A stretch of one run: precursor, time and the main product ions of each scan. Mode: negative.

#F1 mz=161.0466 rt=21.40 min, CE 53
**Large, >15%** 67.9411, 76.0378, 82.3867

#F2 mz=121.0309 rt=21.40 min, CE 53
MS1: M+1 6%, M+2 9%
**Large, >15%** 68.6937, 74.0183, 97.5269, 121.0310

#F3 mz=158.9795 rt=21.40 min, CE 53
**Large, >15%** 53.1968, 68.5319, 68.7016, 74.4948, 75.6384, 91.9772, 101.9681, 130.9850, 136.6601, 143.6227

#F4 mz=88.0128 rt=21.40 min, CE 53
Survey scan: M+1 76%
**Large, >15%** 50.6498, 60.4537

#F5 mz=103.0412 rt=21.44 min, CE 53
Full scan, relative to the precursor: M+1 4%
**Large, >15%** 57.0343, 59.0137, 73.0296, 103.0412

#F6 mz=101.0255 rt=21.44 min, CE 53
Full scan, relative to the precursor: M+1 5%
**Large, >15%** 54.6307, 58.4269, 63.6696, 65.5270, 73.0298, 74.1430, 82.2107, 85.1300

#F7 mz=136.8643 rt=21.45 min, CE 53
**Large, >15%** 52.8008, 67.1537, 69.8218, 93.0354, 98.2820, 98.9503, 136.8641
**Small, <15%** 59.7371, 60.5126, 70.7100

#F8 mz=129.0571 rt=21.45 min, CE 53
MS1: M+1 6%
**Large, >15%** 61.3759, 66.4235, 85.0663, 96.1377, 115.6428, 115.8637, 120.2361

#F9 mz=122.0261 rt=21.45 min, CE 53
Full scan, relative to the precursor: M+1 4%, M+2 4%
**Large, >15%** 61.9882, 83.0092, 94.0310, 122.0261

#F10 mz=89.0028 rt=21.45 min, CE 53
**Large, >15%** 71.0139, 72.9934, 87.0094

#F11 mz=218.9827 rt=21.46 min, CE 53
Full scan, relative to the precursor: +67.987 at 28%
**Large, >15%** 87.2779, 88.3197, 89.0251, 119.2254, 128.1395, 129.4542, 135.2345, 136.4918, 162.7307, 196.8044

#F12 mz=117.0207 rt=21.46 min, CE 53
**Large, >15%** 67.9151, 73.0297, 86.0143, 99.9268

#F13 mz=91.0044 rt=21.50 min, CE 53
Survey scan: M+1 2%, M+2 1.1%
**Large, >15%** 67.4822

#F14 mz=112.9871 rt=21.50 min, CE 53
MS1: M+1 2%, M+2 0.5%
**Large, >15%** 68.9959
**Small, <15%** 59.9020, 62.9475, 65.9073, 104.1188

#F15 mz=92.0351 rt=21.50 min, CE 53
**Large, >15%** 92.0352
**Small, <15%** 59.3557, 63.9099, 69.2701, 82.8410, 85.2574

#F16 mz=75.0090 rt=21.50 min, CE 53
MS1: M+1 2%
**Large, >15%** 75.0089
**Small, <15%** 50.6204, 56.4512, 64.6762, 64.9667, 65.1274

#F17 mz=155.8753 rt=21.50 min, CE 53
**Large, >15%** 57.9757, 98.6392, 129.7029
**Small, <15%** 104.5139

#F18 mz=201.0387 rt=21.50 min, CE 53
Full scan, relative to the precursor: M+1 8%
**Large, >15%** 75.1394, 81.5621, 89.0252, 134.9308, 139.4505
**Small, <15%** 68.0575

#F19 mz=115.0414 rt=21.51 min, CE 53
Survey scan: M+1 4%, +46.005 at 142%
**Large, >15%** 52.5618, 53.8490, 60.6042, 62.4479, 67.5782, 87.0582, 88.5942, 103.5540

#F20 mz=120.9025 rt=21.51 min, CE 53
**Large, >15%** 58.0413, 97.8764, 99.9973, 105.8719

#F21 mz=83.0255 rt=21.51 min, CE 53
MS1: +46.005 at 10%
**Large, >15%** 56.0415, 61.0443, 72.0681, 83.0258

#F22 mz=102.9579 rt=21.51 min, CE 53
**Large, >15%** 57.0343, 59.0136, 73.0296

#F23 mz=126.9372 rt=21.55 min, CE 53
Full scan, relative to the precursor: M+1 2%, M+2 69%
**Large, >15%** 50.9085, 71.4895, 82.3066, 82.9466, 83.4207, 92.2468, 103.1075

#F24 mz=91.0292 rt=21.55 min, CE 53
**Large, >15%** 56.3364, 62.8450, 69.7842, 73.0854, 81.2716, 91.0295

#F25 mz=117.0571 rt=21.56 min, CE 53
**Large, >15%** 56.9407, 60.9160, 64.9637, 71.0503, 99.9269, 103.9981, 117.0584

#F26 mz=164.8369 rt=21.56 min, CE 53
**Large, >15%** 60.2528, 63.7095, 74.0918, 80.8231, 85.4772, 89.2034, 122.9383, 127.6068, 136.6129, 164.8369

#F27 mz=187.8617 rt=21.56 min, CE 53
**Large, >15%** 67.8662, 91.2434, 91.9761, 102.5663, 107.8774, 141.8692

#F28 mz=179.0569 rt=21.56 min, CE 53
**Large, >15%** 51.7592, 72.2738, 91.1002, 95.4778, 97.9873, 114.9524, 122.6796, 152.2950

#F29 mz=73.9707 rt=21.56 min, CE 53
**Large, >15%** 56.1399, 67.6230

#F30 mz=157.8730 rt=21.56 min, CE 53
**Large, >15%** 57.9755, 65.4667, 73.6147, 78.6287, 103.3176, 135.4902, 150.3930

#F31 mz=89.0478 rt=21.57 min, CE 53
**Large, >15%** 71.0140, 72.9934, 87.0094

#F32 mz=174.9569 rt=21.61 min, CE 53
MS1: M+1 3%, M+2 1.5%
**Large, >15%** 90.9721, 118.9677, 146.9622
**Small, <15%** 53.9716, 61.8849, 82.0916

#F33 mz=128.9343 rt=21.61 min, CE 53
**Large, >15%** 55.7787, 66.1859, 73.2595, 123.5688

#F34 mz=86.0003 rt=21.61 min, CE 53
**Large, >15%** 52.6044, 54.5223, 61.2575, 78.1944, 86.0000

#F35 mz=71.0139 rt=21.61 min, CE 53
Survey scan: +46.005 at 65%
**Large, >15%** 71.0140

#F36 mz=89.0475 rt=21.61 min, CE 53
**Large, >15%** 71.0139, 87.0094

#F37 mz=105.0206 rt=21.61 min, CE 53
**Large, >15%** 84.8324

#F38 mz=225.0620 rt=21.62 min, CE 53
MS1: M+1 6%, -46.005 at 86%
**Large, >15%** 58.7574, 192.9071, 210.7396

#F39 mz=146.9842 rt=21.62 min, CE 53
**Large, >15%** 61.9883
**Small, <15%** 89.0252

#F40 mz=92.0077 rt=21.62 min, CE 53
**Large, >15%** 53.9457, 65.0021

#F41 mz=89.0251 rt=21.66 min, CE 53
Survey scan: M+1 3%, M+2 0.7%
**Large, >15%** 89.0251
**Small, <15%** 71.0139, 87.0094

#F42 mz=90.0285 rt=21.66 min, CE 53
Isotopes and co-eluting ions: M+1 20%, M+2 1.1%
**Large, >15%** 90.0283
**Small, <15%** 71.5819, 73.5354, 74.5482

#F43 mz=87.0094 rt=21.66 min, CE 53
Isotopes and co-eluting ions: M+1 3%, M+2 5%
**Large, >15%** 51.2122, 51.6918, 62.5422, 65.3959, 68.3794, 75.7894, 87.0094

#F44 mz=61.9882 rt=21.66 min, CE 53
**Large, >15%** 61.9883

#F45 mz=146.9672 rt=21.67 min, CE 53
**Large, >15%** 61.9883
**Small, <15%** 63.5780, 67.8875, 73.0120

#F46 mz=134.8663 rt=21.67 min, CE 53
**Large, >15%** 134.8667
**Small, <15%** 54.0681, 86.8618, 89.0251, 102.8718

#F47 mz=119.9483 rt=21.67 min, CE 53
**Large, >15%** 61.9882, 114.3190
**Small, <15%** 56.4367, 57.2405, 63.0327, 72.6454, 73.3993

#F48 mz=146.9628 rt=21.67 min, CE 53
**Large, >15%** 61.9883
**Small, <15%** 89.0248

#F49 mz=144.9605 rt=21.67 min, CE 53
**Large, >15%** 50.5006, 50.9538, 66.8310, 70.0272, 73.8277, 80.1481, 95.0209, 95.5616, 108.2603

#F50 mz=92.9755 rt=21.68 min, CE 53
**Large, >15%** 50.6484, 52.9352, 57.4818, 66.0629, 66.1348, 70.6685, 74.2333

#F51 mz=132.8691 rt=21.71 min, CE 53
**Large, >15%** 132.8690
**Small, <15%** 63.8487, 70.5286, 77.6663, 82.0024, 92.3603, 92.6750, 129.7495

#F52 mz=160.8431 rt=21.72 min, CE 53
**Large, >15%** 51.5719, 57.6914, 73.0295, 126.2576, 129.0754, 160.8434

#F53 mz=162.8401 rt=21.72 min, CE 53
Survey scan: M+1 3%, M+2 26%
**Large, >15%** 53.2298, 62.4182, 64.3371, 66.1267, 77.1833, 79.7210, 80.7029, 89.0218, 115.1118, 162.8403

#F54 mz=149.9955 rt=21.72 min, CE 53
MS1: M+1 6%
**Large, >15%** 59.8533, 92.9610, 111.2824

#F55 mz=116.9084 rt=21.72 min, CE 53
**Large, >15%** 58.9669, 73.0297, 99.9268

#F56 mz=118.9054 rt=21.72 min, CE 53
**Large, >15%** 64.3046, 65.1595, 76.6904, 77.3483, 88.4339, 92.4918, 96.2709

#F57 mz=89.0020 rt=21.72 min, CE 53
**Large, >15%** 71.0140, 87.0093

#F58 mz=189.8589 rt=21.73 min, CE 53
**Large, >15%** 56.0798, 61.9883, 93.9965, 106.1274, 117.8481, 125.8389

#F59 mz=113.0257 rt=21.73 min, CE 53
**Large, >15%** 68.9958, 79.9408, 87.8684, 91.9754, 101.9682
**Small, <15%** 62.9109

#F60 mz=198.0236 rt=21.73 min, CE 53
**Large, >15%** 61.5082, 91.9749, 97.5604, 100.5699, 112.2420, 132.5025

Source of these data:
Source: Rattus norvegicus
MS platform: Thermo Q Exactive Orbitrap
Material: serum
Time: 3 weeks treatment
Dose: 15 mg/kg/day
Health: control (group housed)
Treatment: fluoxetine
This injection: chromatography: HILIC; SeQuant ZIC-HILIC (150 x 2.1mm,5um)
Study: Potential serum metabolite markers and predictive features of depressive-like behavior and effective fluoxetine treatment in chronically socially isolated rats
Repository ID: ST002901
